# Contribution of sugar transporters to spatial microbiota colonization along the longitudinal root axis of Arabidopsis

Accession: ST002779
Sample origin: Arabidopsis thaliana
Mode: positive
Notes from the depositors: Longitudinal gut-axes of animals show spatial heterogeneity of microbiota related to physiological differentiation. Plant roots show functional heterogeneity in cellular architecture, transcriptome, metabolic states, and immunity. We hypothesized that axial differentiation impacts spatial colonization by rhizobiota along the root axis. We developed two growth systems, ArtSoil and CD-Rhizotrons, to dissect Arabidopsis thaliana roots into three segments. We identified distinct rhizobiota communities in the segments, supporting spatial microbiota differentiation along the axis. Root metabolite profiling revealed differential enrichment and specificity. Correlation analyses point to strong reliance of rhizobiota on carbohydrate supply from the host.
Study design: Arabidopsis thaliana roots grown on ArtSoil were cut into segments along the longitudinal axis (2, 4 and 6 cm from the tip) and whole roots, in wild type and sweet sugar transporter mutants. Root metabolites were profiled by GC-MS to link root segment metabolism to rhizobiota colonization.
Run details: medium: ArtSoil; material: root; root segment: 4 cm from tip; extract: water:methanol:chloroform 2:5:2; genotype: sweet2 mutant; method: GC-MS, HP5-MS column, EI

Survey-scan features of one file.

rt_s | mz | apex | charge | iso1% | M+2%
1075 | 73.1 | 5.2e4 | 1 | 11 | -
1075 | 299.1 | 5.2e4 | 1 | 24 | 14
1075 | 387.2 | 4.0e4 | 1 | 36 | 23
1094 | 221.1 | 1.4e5 | 1 | 23 | 12
1094 | 147.1 | 1.4e5 | 1 | 15 | 9
1094 | 281.0 | 1.4e5 | 1 | 27 | 18
1094 | 73.1 | 1.3e5 | 1 | 9 | -
1094 | 207.0 | 7.1e4 | 1 | 21 | 13
1094 | 341.0 | 4.3e4 | 1 | 31 | 24
1094 | 295.1 | 4.2e4 | 1 | 31 | 19
1094 | 267.0 | 2.2e4 | 1 | 28 | 19
1095 | 355.1 | 1.4e5 | 1 | 36 | 23
1095 | 429.1 | 1.4e5 | 1 | 42 | 30
1095 | 503.2 | 6.7e4 | 1 | 49 | -
1095 | 505.2 | 2.4e4 | 1 | 38 | 14
1095 | 415.1 | 2.3e4 | 1 | 38 | 29
1113 | 318.1 | 2.6e4 | 1 | 30 | 16
1141 | 204.1 | 3.5e4 | 1 | 24 | 11
1142 | 217.1 | 2.3e4 | - | - | -
1148 | 355.1 | 2.4e5 | 1 | 33 | 24
1148 | 221.1 | 1.7e5 | 1 | 24 | 13
1148 | 281.0 | 1.5e5 | 1 | 29 | 18
1148 | 147.1 | 1.5e5 | 1 | 16 | -
1148 | 73.1 | 1.3e5 | 1 | 9 | -
1148 | 429.1 | 1.1e5 | 1 | 44 | -
1148 | 207.0 | 8.5e4 | 1 | 21 | 13
1148 | 295.1 | 5.4e4 | 1 | 30 | 18
1148 | 341.0 | 4.6e4 | 1 | 34 | 21
1148 | 431.1 | 3.5e4 | 1 | 28 | 13
1148 | 267.0 | 2.4e4 | 1 | 27 | 20
1148 | 415.1 | 2.2e4 | 1 | 42 | -
1148 | 369.1 | 2.2e4 | 1 | 40 | 24
1148 | 505.1 | 2.0e4 | 1 | 37 | 14
1148 | 503.2 | 5.0e4 | 1 | 53 | -
1171 | 186.1 | 3.6e4 | 1 | 14 | 8
1197 | 183.0 | 2.8e4 | 1 | 18 | 29
1197 | 69.0 | 2.3e4 | 1 | 12 | 16
1198 | 361.2 | 6.0e6 | 1 | 36 | 18
1198 | 217.1 | 2.0e6 | 1 | 23 | 11
1198 | 73.1 | 1.2e6 | 1 | 9 | 10
1198 | 437.2 | 1.1e6 | 1 | 39 | 22
1198 | 271.1 | 8.1e5 | 1 | 24 | 12
1198 | 147.1 | 7.9e5 | 1 | 16 | 13
1198 | 169.1 | 5.8e5 | 1 | 16 | 8
1198 | 243.1 | 4.3e5 | 1 | 23 | 29
1198 | 103.1 | 4.1e5 | 1 | 10 | 5
1198 | 319.2 | 4.0e5 | - | - | -
1198 | 129.0 | 3.9e5 | 1 | 14 | 21
1198 | 191.1 | 3.0e5 | 1 | 18 | 10
1198 | 331.2 | 1.9e5 | 1 | 33 | 24
1198 | 204.1 | 1.8e5 | - | - | -
1198 | 205.1 | 1.7e5 | 1 | 24 | -
1198 | 230.1 | 1.7e5 | - | - | -
1198 | 320.2 | 1.6e5 | - | - | -
1198 | 189.1 | 1.5e5 | 1 | 23 | -
1198 | 229.1 | 1.3e5 | - | - | -
1198 | 231.1 | 1.1e5 | - | - | -
1198 | 133.0 | 1.0e5 | 1 | 16 | 12
1198 | 157.0 | 9.3e4 | 1 | 15 | 16
1198 | 117.0 | 9.1e4 | 1 | 12 | 13
1198 | 305.1 | 7.5e4 | - | - | -
1198 | 321.2 | 7.3e4 | 1 | 26 | 8
1198 | 259.1 | 7.2e4 | 1 | 23 | 11
1198 | 143.0 | 7.1e4 | 1 | 13 | -
1198 | 203.1 | 6.6e4 | - | - | -
1198 | 155.1 | 6.2e4 | - | - | -
1198 | 345.1 | 6.0e4 | 1 | 33 | -
1198 | 215.1 | 5.7e4 | - | - | -
1198 | 347.1 | 4.3e4 | 1 | 33 | 24
1198 | 247.1 | 4.1e4 | 1 | 23 | 15
1198 | 241.1 | 3.7e4 | - | - | -
1198 | 232.1 | 3.5e4 | - | - | -
1198 | 233.1 | 3.3e4 | - | - | -
1198 | 101.0 | 2.7e4 | - | - | -
1198 | 317.1 | 2.4e4 | - | - | -
1198 | 307.1 | 2.4e4 | 1 | 31 | 13
1198 | 292.1 | 2.2e4 | - | - | -
1198 | 163.1 | 2.2e4 | 1 | 18 | 13
1198 | 177.0 | 2.1e4 | 1 | 21 | 16
1198 | 451.3 | 4.6e5 | 1 | 41 | 22
1198 | 221.1 | 2.2e5 | 1 | 23 | 13
1198 | 257.1 | 1.2e5 | 1 | 25 | -
1198 | 207.0 | 1.0e5 | 1 | 20 | 12
1198 | 291.1 | 5.9e4 | - | - | -
1198 | 450.3 | 4.8e4 | - | - | -
1198 | 306.1 | 4.0e4 | - | - | -
1198 | 293.1 | 3.7e4 | 1 | 25 | -
1198 | 435.2 | 3.2e4 | - | - | -
1198 | 227.1 | 2.4e4 | - | - | -
1198 | 145.1 | 2.4e4 | - | - | -
1198 | 199.0 | 2.3e4 | 1 | 19 | -
1198 | 142.1 | 2.2e4 | - | - | -
1198 | 267.0 | 2.2e4 | 1 | 28 | 28
1198 | 355.1 | 2.1e5 | 1 | 37 | 23
1198 | 429.1 | 1.5e5 | 1 | 41 | 30
1198 | 281.0 | 1.3e5 | 1 | 28 | 18
1198 | 295.1 | 6.0e4 | 1 | 32 | 20
1198 | 341.0 | 4.3e4 | 1 | 32 | 29
1198 | 503.2 | 3.4e4 | 1 | 49 | -
1198 | 369.1 | 2.7e4 | 1 | 38 | 29
1206 | 239.2 | 2.1e4 | 1 | 22 | 5
1231 | 361.2 | 6.8e4 | 1 | 34 | 16
1231 | 204.1 | 2.7e4 | - | - | -
1235 | 185.1 | 4.9e4 | 1 | 12 | -
1235 | 191.1 | 2.4e4 | 1 | 22 | -
1236 | 361.2 | 2.1e5 | 1 | 30 | 16
1236 | 204.1 | 1.2e5 | - | - | -
1236 | 73.1 | 8.4e4 | 1 | 10 | -
1236 | 217.1 | 7.5e4 | 1 | 26 | 13
1236 | 205.1 | 4.8e4 | - | - | -
1236 | 129.0 | 2.2e4 | 1 | 18 | 29
1236 | 169.0 | 2.0e4 | 1 | 18 | 10
1236 | 103.0 | 2.0e4 | 1 | 13 | 15
1236 | 319.1 | 3.4e4 | 1 | 29 | 16
1236 | 271.1 | 2.3e4 | 1 | 23 | 13
1240 | 204.1 | 4.9e4 | 1 | 22 | 11
1240 | 361.2 | 4.2e4 | 1 | 33 | 17
1244 | 355.1 | 1.6e5 | 1 | 37 | 25
1244 | 221.1 | 1.6e5 | 1 | 23 | 14
1244 | 429.1 | 1.4e5 | 1 | 44 | 29
1244 | 147.1 | 1.4e5 | 1 | 15 | 9
1244 | 281.0 | 1.3e5 | 1 | 31 | 17
1244 | 73.1 | 1.1e5 | 1 | 10 | -
1244 | 503.1 | 5.2e4 | 1 | 48 | -
1244 | 295.1 | 5.2e4 | 1 | 31 | 21
1244 | 341.0 | 4.2e4 | 1 | 33 | 22
1244 | 369.1 | 2.7e4 | 1 | 40 | 23
1244 | 267.0 | 2.1e4 | - | - | -
1245 | 361.2 | 3.4e4 | 1 | 32 | 16
1245 | 204.1 | 2.5e4 | - | - | -
1267 | 267.2 | 2.2e4 | 1 | 22 | -
1273 | 267.2 | 2.4e4 | - | - | -
1273 | 148.1 | 2.0e4 | - | - | -
1288 | 355.1 | 1.3e5 | 1 | 35 | 24
1288 | 221.1 | 1.3e5 | 1 | 23 | 14
1288 | 281.0 | 1.1e5 | 1 | 27 | 18
1288 | 147.1 | 1.0e5 | 1 | 18 | 10
1288 | 73.1 | 8.0e4 | 1 | 9 | -
1288 | 369.1 | 2.2e4 | 1 | 38 | 23
1288 | 429.1 | 9.1e4 | 1 | 43 | 29
1288 | 295.1 | 4.2e4 | 1 | 31 | 20
1288 | 503.1 | 3.5e4 | 1 | 51 | -
1288 | 341.0 | 3.2e4 | 1 | 31 | 26
1297 | 204.1 | 2.3e4 | 1 | 25 | 13
1297 | 191.0 | 2.3e4 | 1 | 22 | -
1298 | 217.1 | 2.4e4 | - | - | -
1317 | 73.1 | 8.1e4 | 1 | 11 | -
1317 | 169.1 | 2.1e4 | 1 | 16 | 12
1317 | 129.0 | 2.0e4 | - | - | -
1317 | 324.1 | 7.1e4 | 1 | 29 | 12
1317 | 361.2 | 6.2e4 | 1 | 34 | 16
1317 | 217.1 | 5.9e4 | 1 | 25 | 16
1317 | 243.1 | 2.1e4 | 1 | 22 | 27
1317 | 271.1 | 2.0e4 | 1 | 26 | 15
1319 | 191.1 | 3.6e4 | 1 | 22 | -
1320 | 204.1 | 1.7e5 | 1 | 21 | 9
1329 | 73.1 | 7.9e4 | 1 | 10 | -
1329 | 221.1 | 1.1e5 | 1 | 24 | 14
1329 | 355.1 | 1.1e5 | 1 | 37 | 23
1329 | 147.1 | 9.7e4 | 1 | 16 | 12
1329 | 281.0 | 9.2e4 | 1 | 28 | 18
1329 | 429.1 | 7.9e4 | 1 | 43 | 29
1329 | 295.1 | 3.8e4 | 1 | 32 | 20
1329 | 341.0 | 2.7e4 | 1 | 34 | 24
1329 | 503.2 | 2.6e4 | 1 | 54 | -
1331 | 361.2 | 7.7e4 | 1 | 34 | 15
1331 | 217.1 | 3.9e4 | - | - | -
1365 | 217.1 | 2.2e4 | 1 | 26 | -
1373 | 281.0 | 6.4e4 | 1 | 28 | 18
1373 | 221.1 | 6.6e4 | 1 | 23 | 14
1373 | 355.1 | 6.0e4 | 1 | 38 | 24
1373 | 73.1 | 4.5e4 | - | - | -
1373 | 429.1 | 4.3e4 | 1 | 46 | -
1373 | 295.1 | 2.2e4 | 1 | 32 | 23
1411 | 83.1 | 3.0e4 | 1 | 10 | -
1411 | 129.1 | 2.5e4 | - | - | -
1411 | 255.2 | 2.1e4 | 1 | 24 | 21
1421 | 217.1 | 2.0e4 | - | - | -
1421 | 73.1 | 3.6e4 | - | - | -
1422 | 221.1 | 4.6e4 | 1 | 25 | 14
1422 | 281.0 | 4.4e4 | 1 | 28 | 19
1422 | 355.1 | 4.3e4 | 1 | 33 | 23
1422 | 429.1 | 2.9e4 | 1 | 43 | 30
1435 | 149.1 | 2.3e4 | 1 | 17 | -
1435 | 71.1 | 2.1e4 | 1 | 12 | -
1435 | 357.4 | 1.4e5 | 1 | 29 | 4
1435 | 129.1 | 1.3e5 | - | - | -
1435 | 381.4 | 6.0e4 | 1 | 31 | 8
1435 | 73.1 | 4.8e4 | - | - | -
1435 | 95.1 | 4.7e4 | - | - | -
1435 | 121.1 | 4.6e4 | - | - | -
1435 | 145.1 | 4.5e4 | - | - | -
1435 | 255.2 | 4.0e4 | 1 | 24 | 11
1435 | 119.1 | 3.8e4 | - | - | -
1435 | 107.1 | 3.7e4 | - | - | -
1435 | 356.4 | 3.7e4 | - | - | -
1435 | 133.1 | 3.5e4 | - | - | -
1435 | 159.1 | 3.4e4 | - | - | -
1435 | 81.1 | 3.3e4 | 1 | 13 | -
1435 | 161.1 | 3.2e4 | - | - | -
